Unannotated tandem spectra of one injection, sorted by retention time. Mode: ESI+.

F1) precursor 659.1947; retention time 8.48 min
	642.2083 (3)
	641.1785 (6)
	601.1377 (2)
	403.1569 (2)
	325.1306 (11)
	319.0657 (3)
	318.0669 (21)
	317.2020 (2)
	317.0637 (100)
	307.1237 (6)
	288.1216 (2)
	285.0977 (2)
	267.1030 (2)
	207.0655 (5)
	181.0856 (4)
	163.0816 (3)
	135.0884 (2)
	127.0399 (2)
	123.0454 (5)
	85.0257 (2)
	69.0287 (2)

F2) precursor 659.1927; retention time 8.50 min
	643.2403 (2)
	642.1882 (2)
	641.1858 (2)
	326.1329 (2)
	325.1253 (11)
	319.0728 (4)
	318.1471 (2)
	318.0707 (17)
	317.0637 (100)
	307.1104 (5)
	221.1792 (2)
	207.0668 (3)
	181.1228 (2)
	181.0862 (5)
	163.0777 (4)
	145.0433 (2)
	135.1115 (2)
	135.0781 (3)
	127.0437 (2)
	124.0626 (2)
	123.0426 (4)

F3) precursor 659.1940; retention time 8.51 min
	643.3263 (2)
	641.1948 (3)
	623.2123 (3)
	329.2536 (2)
	326.1353 (2)
	325.1220 (13)
	318.0701 (18)
	317.0655 (100)
	307.1092 (5)
	285.1001 (3)
	267.0859 (3)
	207.0616 (4)
	181.0889 (5)
	163.0836 (3)
	149.0930 (2)
	127.0386 (2)
	123.0418 (6)
	119.0551 (2)

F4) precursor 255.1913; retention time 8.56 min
	219.1793 (12)
	201.1651 (35)
	177.1605 (14)
	176.1528 (5)
	175.1433 (16)
	173.1305 (6)
	161.1334 (34)
	160.1210 (13)
	159.1162 (100)
	149.1296 (15)
	145.1012 (6)
	135.1182 (13)
	133.1036 (11)
	131.0857 (8)
	125.0980 (13)
	123.1163 (5)
	121.1012 (10)
	120.0830 (5)
	119.0855 (17)
	107.0821 (14)
	105.0697 (20)
	95.0869 (18)
	93.0692 (14)
	91.0540 (8)
	85.0648 (53)
	71.0506 (7)
	69.0745 (5)
	67.0529 (7)

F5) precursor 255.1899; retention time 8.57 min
	219.1730 (18)
	202.1681 (8)
	201.1624 (42)
	191.1396 (6)
	177.1652 (20)
	177.1275 (12)
	175.1474 (20)
	162.1346 (5)
	161.1306 (37)
	160.1228 (13)
	159.1154 (100)
	149.1313 (15)
	145.0997 (12)
	135.1157 (30)
	133.1028 (12)
	131.0887 (6)
	125.0946 (23)
	123.1180 (6)
	121.1018 (14)
	119.0842 (23)
	107.0862 (13)
	105.0697 (32)
	95.0850 (22)
	93.0716 (15)
	91.0539 (5)
	85.0638 (62)
	81.0693 (7)
	71.0501 (13)

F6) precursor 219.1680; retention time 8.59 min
	177.1664 (13)
	175.1490 (15)
	161.1341 (33)
	160.1175 (12)
	159.1175 (100)
	149.1309 (19)
	145.1051 (15)
	144.0929 (14)
	143.0851 (11)
	135.1157 (39)
	133.1008 (28)
	131.0855 (48)
	125.0963 (14)
	121.1002 (40)
	120.0859 (20)
	119.0858 (67)
	117.0709 (14)
	109.1003 (23)
	107.0845 (47)
	105.0711 (90)
	95.0847 (45)
	93.0697 (49)
	91.0545 (50)
	85.0634 (40)
	81.0682 (25)
	71.0485 (38)
	69.0685 (21)
	67.0545 (15)

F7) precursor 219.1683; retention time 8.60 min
	177.1606 (14)
	175.1454 (20)
	161.1323 (41)
	160.1216 (15)
	159.1171 (80)
	149.1288 (22)
	146.1066 (11)
	145.0994 (24)
	144.0921 (21)
	135.1174 (29)
	135.0770 (12)
	133.1017 (40)
	131.0864 (41)
	121.1024 (32)
	119.0861 (83)
	117.0689 (17)
	109.1025 (20)
	107.0868 (83)
	105.0687 (100)
	95.0855 (32)
	93.0685 (56)
	91.0537 (39)
	85.0635 (50)
	81.0689 (36)
	79.0564 (18)
	71.0499 (31)
	69.0696 (13)
	67.0536 (18)

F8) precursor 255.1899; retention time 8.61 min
	219.1737 (10)
	202.1665 (9)
	201.1635 (27)
	177.1648 (17)
	175.1468 (13)
	173.1337 (4)
	162.1368 (4)
	161.1328 (46)
	160.1191 (15)
	159.1163 (100)
	149.1331 (9)
	145.1013 (8)
	135.1161 (26)
	133.1010 (12)
	131.0840 (7)
	125.0963 (15)
	121.1012 (13)
	119.0855 (24)
	111.0799 (4)
	109.1010 (8)
	107.0846 (13)
	105.0703 (22)
	95.0844 (18)
	93.0700 (12)
	91.0556 (5)
	85.0641 (69)
	83.0857 (6)
	71.0493 (9)

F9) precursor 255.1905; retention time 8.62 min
	219.1736 (14)
	201.1641 (27)
	177.1616 (22)
	175.1497 (16)
	162.1337 (8)
	161.1317 (52)
	160.1219 (14)
	159.1177 (100)
	149.1319 (12)
	145.1001 (12)
	136.1191 (7)
	135.1178 (25)
	133.1024 (14)
	131.0882 (8)
	125.0959 (16)
	121.1022 (14)
	119.0851 (29)
	109.1024 (11)
	107.0858 (15)
	105.0704 (28)
	95.0855 (24)
	93.0703 (13)
	91.0530 (8)
	85.0646 (75)
	83.0852 (9)
	81.0724 (9)
	71.0486 (13)
	69.0689 (9)

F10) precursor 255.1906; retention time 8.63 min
	219.1741 (7)
	201.1642 (30)
	191.1776 (4)
	177.1618 (11)
	175.1487 (13)
	162.1353 (6)
	161.1322 (45)
	160.1189 (8)
	159.1164 (100)
	149.1308 (12)
	145.1017 (10)
	135.1166 (21)
	133.1006 (11)
	131.0842 (9)
	125.0962 (10)
	123.1188 (4)
	121.1020 (15)
	119.0849 (29)
	109.1017 (6)
	107.0850 (13)
	105.0698 (19)
	95.0852 (21)
	93.0694 (14)
	85.0648 (58)
	83.0839 (5)
	81.0678 (9)
	71.0493 (7)
	69.0711 (6)

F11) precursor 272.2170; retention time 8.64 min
	220.1752 (8)
	219.1722 (27)
	202.1685 (6)
	201.1631 (56)
	191.1767 (9)
	177.1619 (24)
	175.1486 (18)
	173.1309 (7)
	163.1114 (7)
	162.1349 (13)
	161.1313 (53)
	160.1186 (14)
	159.1176 (100)
	149.1340 (8)
	147.1146 (6)
	145.0998 (7)
	135.1151 (19)
	133.1029 (10)
	125.0936 (13)
	121.1002 (12)
	119.0852 (19)
	109.1014 (8)
	107.0890 (9)
	105.0681 (16)
	95.0842 (17)
	93.0693 (8)
	85.0648 (58)
	71.0494 (8)

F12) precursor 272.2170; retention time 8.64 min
	219.1740 (38)
	202.1657 (9)
	201.1632 (27)
	179.1409 (7)
	177.1633 (22)
	177.1243 (12)
	176.1477 (7)
	175.1483 (28)
	162.1392 (12)
	161.1317 (54)
	160.1214 (11)
	159.1175 (100)
	149.1296 (12)
	145.0997 (11)
	135.1146 (18)
	133.1019 (7)
	125.0947 (18)
	121.0994 (10)
	119.0834 (20)
	109.1046 (9)
	107.0855 (17)
	105.0709 (13)
	95.0865 (12)
	93.0712 (9)
	91.0566 (7)
	85.0644 (64)
	81.0672 (8)
	71.0483 (7)

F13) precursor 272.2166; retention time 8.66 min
	220.1765 (8)
	219.1743 (28)
	201.1639 (56)
	179.1425 (7)
	177.1638 (23)
	175.1434 (8)
	161.1317 (47)
	160.1209 (16)
	159.1174 (100)
	149.1328 (10)
	135.1168 (15)
	133.0996 (7)
	131.0829 (7)
	125.0984 (12)
	123.1168 (6)
	121.1013 (17)
	119.0883 (13)
	113.0911 (6)
	111.0809 (7)
	109.1025 (8)
	107.0864 (13)
	105.0692 (18)
	95.0853 (27)
	93.0713 (9)
	86.0667 (7)
	85.0645 (65)
	81.0719 (7)
	71.0482 (11)

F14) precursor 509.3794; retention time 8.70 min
	255.1968 (14)
	239.1643 (6)
	238.1858 (35)
	237.1851 (100)
	235.1776 (4)
	221.1846 (5)
	220.1792 (14)
	219.1733 (83)
	201.1631 (12)
	177.1315 (6)
	175.1453 (5)
	161.1525 (7)
	159.1149 (4)

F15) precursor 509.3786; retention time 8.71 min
	367.1666 (2)
	365.6530 (2)
	349.1299 (2)
	342.1433 (3)
	255.1914 (11)
	253.1586 (3)
	239.1671 (11)
	238.1880 (17)
	237.1853 (100)
	220.1818 (7)
	219.1746 (69)
	219.1202 (3)
	201.1629 (5)
	178.1603 (2)
	163.0398 (3)
	161.1298 (7)
	145.1042 (3)
	119.0897 (2)
	95.0840 (3)

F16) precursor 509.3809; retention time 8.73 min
	256.2008 (5)
	255.1960 (12)
	239.1704 (4)
	238.1869 (22)
	237.1846 (100)
	235.1614 (4)
	221.1862 (2)
	220.1792 (9)
	219.1749 (51)
	201.1602 (11)
	178.1701 (2)
	159.1237 (2)
	125.0980 (5)

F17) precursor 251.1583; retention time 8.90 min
	233.1573 (7)
	215.1384 (25)
	200.1199 (7)
	191.1081 (7)
	187.1531 (11)
	187.1148 (9)
	185.0956 (7)
	178.0946 (8)
	177.0898 (49)
	173.0943 (28)
	160.0838 (19)
	159.0812 (80)
	152.0759 (13)
	151.0748 (100)
	147.1159 (7)
	145.1057 (16)
	143.0829 (8)
	135.0815 (9)
	133.0612 (7)
	132.0868 (10)
	131.0872 (25)
	119.0897 (9)
	107.0841 (9)
	105.0695 (8)
	99.0452 (30)
	95.0850 (7)
	93.0747 (9)
	85.0640 (13)

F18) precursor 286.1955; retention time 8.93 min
	251.1630 (14)
	234.1594 (13)
	233.1562 (58)
	223.1721 (12)
	215.1394 (20)
	205.1577 (26)
	191.1431 (24)
	187.1492 (33)
	177.0903 (12)
	176.1123 (10)
	175.1105 (20)
	174.1385 (11)
	173.1327 (36)
	172.1234 (12)
	171.1148 (12)
	165.1243 (18)
	159.1132 (10)
	153.0927 (17)
	151.1091 (10)
	148.1209 (23)
	147.1170 (57)
	145.1032 (14)
	133.1017 (53)
	123.0807 (55)
	109.0663 (10)
	105.0685 (15)
	99.0440 (100)
	95.0865 (26)

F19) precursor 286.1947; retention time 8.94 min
	251.1601 (22)
	233.1533 (78)
	223.1687 (18)
	215.1534 (17)
	205.1596 (39)
	191.1435 (26)
	187.1486 (50)
	175.1087 (12)
	174.1337 (17)
	173.1326 (55)
	163.1128 (14)
	151.1138 (12)
	148.1183 (13)
	147.1160 (63)
	145.1006 (20)
	133.0993 (31)
	131.0891 (18)
	123.0816 (76)
	121.1094 (14)
	119.0813 (13)
	109.0994 (10)
	109.0716 (12)
	107.0874 (12)
	105.0701 (22)
	99.0453 (100)
	95.0854 (27)
	81.0684 (11)
	71.0502 (10)

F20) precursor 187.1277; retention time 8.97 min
	157.1024 (4)
	141.1264 (38)
	127.0670 (7)
	119.0817 (4)
	105.0686 (4)
	99.0774 (6)
	91.0535 (5)
	86.0695 (5)
	85.0644 (100)
	69.0344 (20)
	58.0694 (4)
	57.0771 (5)

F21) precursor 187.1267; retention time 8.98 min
	157.0949 (5)
	143.0823 (3)
	142.1253 (5)
	141.1284 (38)
	133.1035 (3)
	119.0839 (3)
	113.0588 (3)
	99.0821 (3)
	86.0651 (5)
	85.1017 (3)
	85.0642 (100)
	81.0680 (5)
	79.0577 (3)
	69.0330 (28)
	57.0714 (4)

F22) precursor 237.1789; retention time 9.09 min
	220.1732 (7)
	219.1750 (44)
	204.1500 (23)
	189.1248 (14)
	163.1120 (19)
	162.0984 (6)
	161.1301 (19)
	161.0990 (13)
	159.1157 (12)
	150.1013 (8)
	149.0954 (100)
	145.1004 (9)
	135.1165 (17)
	135.0776 (8)
	133.0999 (7)
	123.1170 (48)
	121.0998 (19)
	121.0640 (6)
	119.0857 (11)
	111.0800 (46)
	109.1001 (11)
	107.0841 (16)
	105.0683 (13)
	97.0643 (7)
	95.0859 (14)
	93.0705 (14)
	81.0702 (21)
	69.0689 (6)

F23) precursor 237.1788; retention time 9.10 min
	220.1759 (9)
	219.1739 (53)
	204.1496 (26)
	189.1278 (16)
	163.1116 (27)
	161.1329 (19)
	159.1176 (8)
	150.0992 (9)
	149.0958 (100)
	145.1013 (6)
	135.1163 (19)
	135.0785 (10)
	124.1201 (6)
	123.1174 (54)
	123.0797 (7)
	121.1020 (17)
	119.0852 (10)
	111.0803 (41)
	109.1000 (15)
	109.0640 (6)
	107.0848 (18)
	105.0700 (11)
	97.0672 (10)
	95.0855 (10)
	93.0697 (21)
	81.0703 (22)
	69.0704 (6)
	69.0330 (5)

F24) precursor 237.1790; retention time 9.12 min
	220.1767 (11)
	219.1740 (61)
	204.1506 (27)
	189.1283 (14)
	176.1191 (6)
	163.1117 (26)
	161.1315 (17)
	161.0948 (6)
	159.1165 (7)
	150.1010 (11)
	149.0963 (100)
	145.1005 (7)
	135.1157 (17)
	135.0814 (12)
	123.1164 (56)
	123.0803 (6)
	121.1004 (17)
	121.0644 (7)
	119.0852 (10)
	111.0806 (35)
	109.1006 (16)
	107.0862 (16)
	105.0697 (7)
	97.0649 (11)
	95.0842 (11)
	93.0690 (18)
	81.0696 (20)
	67.0538 (7)

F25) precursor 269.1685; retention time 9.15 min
	207.1200 (6)
	191.1431 (18)
	159.1162 (9)
	153.0894 (7)
	149.1342 (13)
	149.0929 (9)
	147.1183 (8)
	145.0963 (7)
	133.1018 (21)
	129.0557 (11)
	127.0737 (6)
	124.1196 (9)
	123.1174 (46)
	123.0814 (17)
	121.1014 (7)
	119.0843 (13)
	107.0849 (21)
	105.0706 (15)
	102.0638 (8)
	101.1100 (6)
	101.0588 (100)
	99.0432 (9)
	95.0859 (14)
	91.0525 (8)
	85.0647 (7)
	83.0483 (37)
	81.0700 (15)
	67.0544 (7)

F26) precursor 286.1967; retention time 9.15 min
	269.1734 (6)
	251.1650 (5)
	233.1546 (9)
	209.1564 (4)
	193.1221 (13)
	191.1437 (13)
	187.1439 (6)
	177.0931 (4)
	175.1133 (6)
	173.1358 (5)
	165.1297 (4)
	153.0936 (4)
	149.1294 (5)
	147.1199 (4)
	133.0978 (7)
	131.0819 (5)
	129.0555 (22)
	127.0746 (12)
	124.1174 (5)
	123.1169 (63)
	119.0910 (5)
	107.0859 (18)
	102.0606 (6)
	101.0595 (100)
	99.0841 (4)
	95.0892 (8)
	83.0513 (12)
	81.0692 (16)

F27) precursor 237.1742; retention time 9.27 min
	220.1740 (15)
	219.1742 (67)
	204.1507 (29)
	189.1262 (14)
	163.1119 (28)
	161.1299 (23)
	150.1041 (12)
	149.0964 (100)
	145.1009 (9)
	135.1153 (21)
	135.0804 (10)
	133.1017 (9)
	124.1189 (8)
	123.1160 (63)
	121.1012 (16)
	119.0850 (15)
	111.0795 (58)
	109.1000 (18)
	109.0642 (9)
	107.0852 (27)
	97.0642 (11)
	95.0856 (19)
	93.0702 (22)
	91.0540 (9)
	81.0694 (22)
	79.0528 (9)
	69.0697 (8)
	67.0554 (9)

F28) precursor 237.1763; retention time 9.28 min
	220.1771 (9)
	219.1744 (56)
	204.1496 (31)
	189.1285 (15)
	163.1123 (28)
	161.1335 (17)
	150.0993 (12)
	149.0956 (100)
	145.0999 (11)
	135.1153 (14)
	135.0801 (9)
	133.0995 (8)
	124.1190 (8)
	123.1167 (63)
	123.0805 (9)
	121.1021 (20)
	119.0864 (11)
	111.0798 (50)
	109.1004 (18)
	107.0850 (23)
	105.0688 (8)
	97.0644 (13)
	95.0862 (15)
	93.0701 (25)
	81.0688 (25)
	79.0540 (8)
	69.0688 (10)
	67.0534 (8)

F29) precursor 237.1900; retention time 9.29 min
	220.1772 (10)
	219.1745 (61)
	204.1520 (30)
	189.1261 (20)
	163.1121 (26)
	161.1338 (26)
	150.0988 (9)
	149.0959 (100)
	145.1006 (14)
	135.1155 (18)
	135.0805 (12)
	123.1165 (65)
	121.1017 (23)
	121.0637 (9)
	119.0863 (15)
	111.0803 (57)
	109.1008 (18)
	109.0642 (10)
	107.0855 (24)
	105.0695 (10)
	97.0641 (12)
	95.0849 (13)
	93.0704 (25)
	83.0845 (9)
	81.0698 (34)
	79.0534 (8)
	69.0693 (10)
	67.0538 (10)

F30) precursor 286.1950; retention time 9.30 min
	251.1701 (9)
	233.1476 (12)
	215.1448 (6)
	209.2154 (6)
	209.1532 (6)
	205.1557 (7)
	191.1477 (12)
	181.1285 (5)
	177.1158 (5)
	173.1301 (10)
	153.0929 (8)
	149.1311 (6)
	133.1017 (6)
	129.0541 (20)
	127.0749 (7)
	125.0607 (6)
	124.1238 (7)
	123.1161 (56)
	123.0798 (9)
	107.0848 (20)
	101.0594 (100)
	99.0761 (6)
	99.0398 (6)
	95.0845 (10)
	83.0868 (6)
	83.0487 (11)
	81.0721 (9)
	55.0544 (5)

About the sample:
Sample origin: Eremophila weldii
Acquired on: micrOTOF-Q II
Preparation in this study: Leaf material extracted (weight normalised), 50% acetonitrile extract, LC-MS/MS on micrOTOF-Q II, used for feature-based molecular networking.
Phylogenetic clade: h10
Setting: eremean
Material: leaf extract
Title: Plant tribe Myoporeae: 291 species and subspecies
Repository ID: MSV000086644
